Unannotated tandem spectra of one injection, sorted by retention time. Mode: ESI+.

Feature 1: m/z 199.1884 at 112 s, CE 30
74.097:2  80.948:1  83.086:1  100.076:1  182.163:1
199.189:100

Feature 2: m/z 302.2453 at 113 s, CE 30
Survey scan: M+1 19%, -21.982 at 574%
214.782:3  302.245:100

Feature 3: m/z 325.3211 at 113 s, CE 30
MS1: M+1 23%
84.075:26  93.314:20  100.318:19  115.707:20  149.023:30
215.595:100  222.078:25

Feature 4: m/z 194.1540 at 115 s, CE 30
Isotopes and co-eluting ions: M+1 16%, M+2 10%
98.060:1  135.044:6  194.154:100

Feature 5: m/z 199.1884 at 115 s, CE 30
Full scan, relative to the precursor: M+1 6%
74.096:2  80.948:1  82.945:1  100.076:1  199.189:100

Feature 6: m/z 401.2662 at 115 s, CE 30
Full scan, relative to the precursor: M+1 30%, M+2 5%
80.948:1  217.702:2  401.266:100

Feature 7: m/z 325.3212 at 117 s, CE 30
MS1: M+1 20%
80.948:52  97.028:26  149.023:100  150.027:46  219.024:56

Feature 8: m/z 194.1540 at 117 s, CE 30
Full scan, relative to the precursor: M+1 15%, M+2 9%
98.060:2  135.044:6  194.154:100

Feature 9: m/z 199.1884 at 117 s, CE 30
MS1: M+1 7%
74.096:3  80.948:1  199.189:100

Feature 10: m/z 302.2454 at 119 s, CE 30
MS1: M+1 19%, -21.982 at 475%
98.049:1  302.245:100

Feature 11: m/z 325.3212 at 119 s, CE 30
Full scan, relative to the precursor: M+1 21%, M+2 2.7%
80.948:70  123.150:17  149.023:100  150.026:36  177.202:20
186.024:18  218.138:18  219.038:25

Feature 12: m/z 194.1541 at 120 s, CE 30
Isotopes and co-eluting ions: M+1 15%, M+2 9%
98.060:2  135.044:6  194.154:100

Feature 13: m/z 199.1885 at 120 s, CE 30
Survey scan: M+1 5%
74.097:2  80.948:1  83.085:1  100.076:1  199.189:100

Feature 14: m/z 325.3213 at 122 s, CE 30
80.948:29  120.858:13  149.023:100  150.026:67  219.016:21
219.038:14

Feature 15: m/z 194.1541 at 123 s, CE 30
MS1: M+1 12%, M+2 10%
98.060:1  135.044:6  194.154:100

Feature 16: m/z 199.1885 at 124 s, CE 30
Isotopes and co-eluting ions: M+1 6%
74.096:2  80.948:1  100.076:1  199.189:100

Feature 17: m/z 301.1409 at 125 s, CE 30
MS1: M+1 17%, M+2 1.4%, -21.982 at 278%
215.184:1  301.142:100

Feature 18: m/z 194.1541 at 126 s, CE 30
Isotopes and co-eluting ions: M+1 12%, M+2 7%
98.060:1  104.070:1  135.044:7  194.154:100

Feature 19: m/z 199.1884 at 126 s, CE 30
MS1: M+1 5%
74.096:2  80.948:1  82.945:1  100.076:1  199.189:100

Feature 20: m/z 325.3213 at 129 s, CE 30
80.948:28  89.123:16  149.023:100  150.027:65  219.024:32

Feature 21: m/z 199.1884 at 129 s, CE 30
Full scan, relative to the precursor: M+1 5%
74.096:2  80.948:2  100.075:1  199.189:100

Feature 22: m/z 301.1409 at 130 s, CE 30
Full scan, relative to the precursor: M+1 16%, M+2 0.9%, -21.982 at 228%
301.141:100

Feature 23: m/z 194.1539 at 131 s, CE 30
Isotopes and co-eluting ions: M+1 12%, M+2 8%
98.060:1  135.044:6  194.154:100

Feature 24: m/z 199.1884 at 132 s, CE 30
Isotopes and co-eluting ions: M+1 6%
74.096:2  80.948:2  82.945:1  100.076:1  199.189:100

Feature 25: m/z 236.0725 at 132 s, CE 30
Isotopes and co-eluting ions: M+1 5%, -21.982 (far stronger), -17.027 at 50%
77.955:4  104.071:100  121.069:5  133.104:16  141.000:8
171.120:20  219.022:10  219.048:53  236.069:5

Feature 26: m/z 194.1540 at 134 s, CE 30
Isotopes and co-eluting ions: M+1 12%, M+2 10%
84.044:1  98.060:1  135.044:6  194.154:100

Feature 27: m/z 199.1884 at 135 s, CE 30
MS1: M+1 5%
74.096:2  80.948:2  82.945:1  100.076:1  199.189:100

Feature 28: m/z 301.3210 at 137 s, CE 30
219.032:100

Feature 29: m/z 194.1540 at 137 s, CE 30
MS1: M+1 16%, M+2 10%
98.060:1  135.044:5  194.154:100

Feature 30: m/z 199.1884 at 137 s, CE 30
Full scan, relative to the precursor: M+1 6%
74.096:2  80.948:2  82.945:1  100.076:1  199.189:100

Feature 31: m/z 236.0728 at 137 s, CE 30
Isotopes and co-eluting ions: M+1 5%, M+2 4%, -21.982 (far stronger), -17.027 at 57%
83.910:5  104.071:100  109.932:5  133.104:10  139.898:4
141.000:6  171.120:18  219.010:7  219.048:47  236.071:5

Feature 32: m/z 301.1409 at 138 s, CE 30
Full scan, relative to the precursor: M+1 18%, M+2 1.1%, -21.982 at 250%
213.352:3  301.142:100

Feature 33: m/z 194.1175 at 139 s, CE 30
98.060:9  135.044:35  194.120:100

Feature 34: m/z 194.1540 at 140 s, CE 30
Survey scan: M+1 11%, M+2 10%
84.044:1  98.060:2  135.044:6  194.154:100

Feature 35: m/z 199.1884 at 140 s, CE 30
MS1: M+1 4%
74.096:2  80.948:1  82.945:1  100.076:1  199.189:100

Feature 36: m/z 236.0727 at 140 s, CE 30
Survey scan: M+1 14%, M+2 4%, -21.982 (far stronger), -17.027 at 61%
70.091:4  72.991:3  95.049:5  104.071:100  133.104:8
135.084:3  141.000:8  171.120:15  191.988:3  200.201:3
219.025:5  219.048:46

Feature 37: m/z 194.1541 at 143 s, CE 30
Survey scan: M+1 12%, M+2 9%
98.060:1  135.044:7  194.154:100

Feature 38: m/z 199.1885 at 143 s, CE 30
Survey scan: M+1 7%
74.096:2  80.948:2  82.945:1  100.076:1  199.189:100

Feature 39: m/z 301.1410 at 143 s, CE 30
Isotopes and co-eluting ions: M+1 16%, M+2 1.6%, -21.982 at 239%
216.662:2  301.141:100

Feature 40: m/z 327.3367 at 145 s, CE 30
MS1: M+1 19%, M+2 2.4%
80.948:100  219.013:71  219.033:61  269.123:56

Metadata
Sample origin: Homo sapiens
MS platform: Thermo Q Exactive HF hybrid Orbitrap
Sample: genotype: wild type; mass range: lowmz; method: reversed phase C18, positive mode; time: 12 days; material: iPSC-derived cardiomyocytes; treatment: fatty acid supplementation
Dataset: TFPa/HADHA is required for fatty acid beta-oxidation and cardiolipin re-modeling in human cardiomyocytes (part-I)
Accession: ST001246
